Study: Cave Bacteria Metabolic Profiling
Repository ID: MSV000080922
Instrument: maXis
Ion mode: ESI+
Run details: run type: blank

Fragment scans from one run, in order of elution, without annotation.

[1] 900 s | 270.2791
m/e abundance
97.0634 0.370
102.0927 0.314
109.1041 0.332
111.0803 0.236
123.0798 0.342
133.1019 0.248
135.0797 0.286
137.1018 0.258
141.0753 0.267
145.1004 0.553
149.0965 0.522
157.1017 0.289
159.1202 0.251
161.1321 0.326
173.0919 0.301
187.1143 0.354
188.1204 0.351
189.1230 0.397
189.1606 0.239
201.1651 0.351
213.1296 0.227
215.1423 0.488
215.1763 0.255
218.1736 0.217
232.1308 0.220
256.1315 0.227
258.1992 1.000
270.2796 0.873

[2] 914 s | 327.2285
m/e abundance
109.1005 0.108
115.9677 0.098
119.0848 0.095
133.9753 0.108
150.1456 0.083
154.0729 0.111
163.1138 0.123
171.1161 0.093
173.0054 0.108
175.8617 0.085
181.1118 0.108
189.1220 0.090
212.8712 0.083
213.2135 0.083
215.8873 0.116
217.8907 0.082
220.8681 0.082
224.0255 0.124
230.1390 0.098
230.8663 0.093
243.8777 0.106
245.8810 0.091
280.8991 0.105
285.2785 0.085
286.2850 0.088
297.0322 0.082
325.2574 0.090
327.2284 1.000

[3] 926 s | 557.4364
m/e abundance
124.0853 0.098
149.0203 0.085
158.9672 0.181
173.0084 0.099
188.1014 0.115
208.8767 0.122
208.9514 0.087
226.2569 0.099
233.0404 0.098
265.9458 0.089
284.8177 0.117
318.9828 0.094
327.2241 0.112
333.9987 0.089
351.2536 0.105
351.8350 0.082
359.2184 0.085
370.9043 0.101
389.7388 0.085
407.1203 0.094
414.9707 0.087
417.7369 0.085
460.8654 0.083
511.0838 0.087
512.7433 0.106
555.2701 0.110
555.4200 0.083
557.4375 1.000

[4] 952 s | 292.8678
m/e abundance
58.9846 0.044
115.9638 1.000
116.9708 0.064
117.9599 0.658
118.9627 0.044
119.9559 0.108
127.9571 0.046
133.9229 0.042
133.9720 0.074
143.9684 0.042
150.9608 0.042
153.9922 0.043
170.9676 0.055
176.9766 0.043
181.1366 0.043
184.8905 0.042
185.9608 0.044
193.0217 0.044
195.9852 0.045
211.9482 0.142
226.8558 0.044
229.9563 0.183
230.9640 0.075
233.1259 0.042
234.8895 0.048
245.9630 0.044
247.9692 0.098
249.9570 0.042

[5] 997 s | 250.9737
m/e abundance
90.0962 0.094
98.0374 0.097
100.9260 0.096
113.9638 0.141
115.9593 1.000
117.9652 0.116
117.9997 0.136
133.9700 0.359
141.1086 0.092
144.9933 0.116
145.0818 0.097
150.8703 0.094
152.9510 0.127
156.0734 0.097
167.9142 0.113
168.9797 0.097
171.9878 0.097
177.9138 0.094
178.9147 0.113
180.9599 0.103
191.0794 0.105
195.9572 0.102
201.0034 0.111
213.0778 0.097
219.9333 0.100
227.8956 0.105
234.8984 0.094
242.8521 0.096

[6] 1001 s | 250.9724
m/e abundance
100.9419 0.084
113.9680 0.096
115.9594 1.000
116.9632 0.095
124.0699 0.084
132.0042 0.105
133.9686 0.172
134.9638 0.102
153.8957 0.090
164.8911 0.088
165.0041 0.082
165.9777 0.082
166.9779 0.095
168.9200 0.084
170.9128 0.096
170.9362 0.101
177.0228 0.095
177.9137 0.091
178.9227 0.101
185.9456 0.084
186.9311 0.081
189.9216 0.084
190.9173 0.088
191.8550 0.093
196.0628 0.082
216.9133 0.091
227.0292 0.091
229.0493 0.090

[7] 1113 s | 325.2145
m/e abundance
95.0881 0.188
97.0324 0.173
97.0676 0.269
104.0796 0.182
123.1177 0.191
135.0987 0.225
135.1194 0.148
140.0623 0.148
159.1180 0.151
161.0974 0.164
167.8578 0.219
182.0849 0.179
188.1536 0.188
192.9969 0.154
204.1525 0.170
222.1323 0.179
232.9560 0.148
236.9014 0.157
260.2012 0.185
267.2251 0.182
283.1669 0.148
284.2970 0.148
285.0499 0.148
285.2794 0.173
307.2256 0.302
323.2021 0.225
323.2543 0.219
325.2141 1.000

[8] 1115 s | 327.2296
m/e abundance
91.0573 0.048
98.9666 0.051
107.0839 0.050
107.0983 0.040
131.1084 0.061
133.1075 0.045
136.1240 0.044
148.0926 0.045
149.1346 0.052
163.1448 0.046
165.1082 0.068
187.2303 0.054
197.0970 0.045
201.1944 0.050
211.0776 0.047
225.1613 0.043
228.1028 0.043
232.1192 0.050
234.2196 0.041
249.2659 0.042
251.0580 0.058
286.2827 0.070
301.7590 0.047
303.2837 0.050
310.1626 0.043
311.0384 0.055
325.2123 0.121
327.2287 1.000

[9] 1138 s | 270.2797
m/e abundance
95.0861 0.376
96.0889 0.521
107.0840 0.624
121.0837 0.392
121.0990 0.619
129.0684 0.392
135.0799 0.485
141.0710 0.356
143.0873 0.495
144.1139 0.361
145.1021 0.562
147.1049 0.345
157.1042 0.516
158.1098 0.536
159.1141 0.603
163.1128 0.402
174.1060 0.546
177.1247 0.351
185.1338 0.505
188.1211 0.629
189.1273 0.649
197.1323 0.464
201.1632 0.392
215.1414 0.613
215.1729 0.417
226.1348 0.417
229.1549 0.351
258.1992 1.000

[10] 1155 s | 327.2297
m/e abundance
106.9791 0.150
117.9598 0.118
141.0852 0.116
153.1251 0.141
156.0935 0.141
163.1171 0.132
168.0948 0.123
171.0820 0.109
176.9820 0.111
185.1366 0.114
197.1334 0.118
205.1991 0.123
217.8808 0.146
220.8691 0.127
230.8885 0.136
233.8999 0.186
234.9109 0.193
235.8899 0.127
238.8750 0.234
239.0511 0.127
239.1402 0.116
243.8869 0.236
252.1049 0.120
265.2629 0.118
267.1732 0.114
280.2278 0.120
325.2131 0.220
327.2321 1.000

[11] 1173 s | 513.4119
m/e abundance
162.9089 0.116
162.9618 0.094
174.0348 0.126
174.9696 0.070
184.9009 0.100
185.1226 0.078
198.8643 0.088
220.1779 0.086
246.0747 0.080
251.9055 0.116
255.0576 0.104
257.2463 0.076
283.2533 0.114
301.1337 0.100
305.0027 0.076
312.7651 0.070
330.9614 0.090
337.1885 0.080
345.0782 0.092
351.2387 0.074
362.9087 0.096
364.8273 0.072
374.2308 0.122
382.3807 0.102
397.1512 0.098
447.7571 0.114
511.4030 0.094
513.4082 1.000

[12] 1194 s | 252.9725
m/e abundance
92.9044 0.062
97.9556 0.093
98.9862 0.069
115.9630 0.730
116.9682 0.093
117.9595 1.000
118.9635 0.060
119.9553 0.362
127.9555 0.083
129.9748 0.061
131.0558 0.078
133.9713 0.144
135.9684 0.061
139.0476 0.062
145.8272 0.058
147.9642 0.078
152.9993 0.061
159.8958 0.057
169.0131 0.081
171.9250 0.060
188.8764 0.056
190.8687 0.074
201.8664 0.056
223.8831 0.069
228.8957 0.056
231.9008 0.061
235.9839 0.056
244.9099 0.058

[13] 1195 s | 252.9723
m/e abundance
55.0613 0.077
97.9113 0.065
97.9533 0.064
98.9631 0.066
113.9602 0.057
115.9632 1.000
116.0642 0.084
116.9713 0.110
117.9587 0.948
118.9614 0.065
119.9559 0.141
126.9715 0.129
131.0876 0.078
133.9752 0.186
134.9089 0.061
135.9777 0.065
145.0648 0.075
145.8560 0.066
156.0931 0.061
166.9186 0.079
172.0892 0.069
175.9200 0.062
178.9251 0.056
208.8870 0.063
213.9413 0.066
227.8683 0.059
229.9645 0.056
247.8708 0.064

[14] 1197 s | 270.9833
m/e abundance
98.9618 0.112
115.9630 1.000
117.9593 0.815
118.9645 0.098
119.9695 0.113
125.9834 0.098
132.9719 0.110
135.9710 0.175
137.0949 0.100
141.9881 0.115
154.9973 0.100
157.1030 0.110
162.9973 0.135
165.0032 0.115
168.8658 0.097
182.8684 0.093
186.2222 0.097
192.8942 0.097
196.8734 0.098
213.1239 0.092
214.1349 0.098
224.8716 0.098
229.9628 0.092
231.8947 0.112
238.8813 0.090
244.8911 0.105
249.9657 0.107
250.8559 0.103
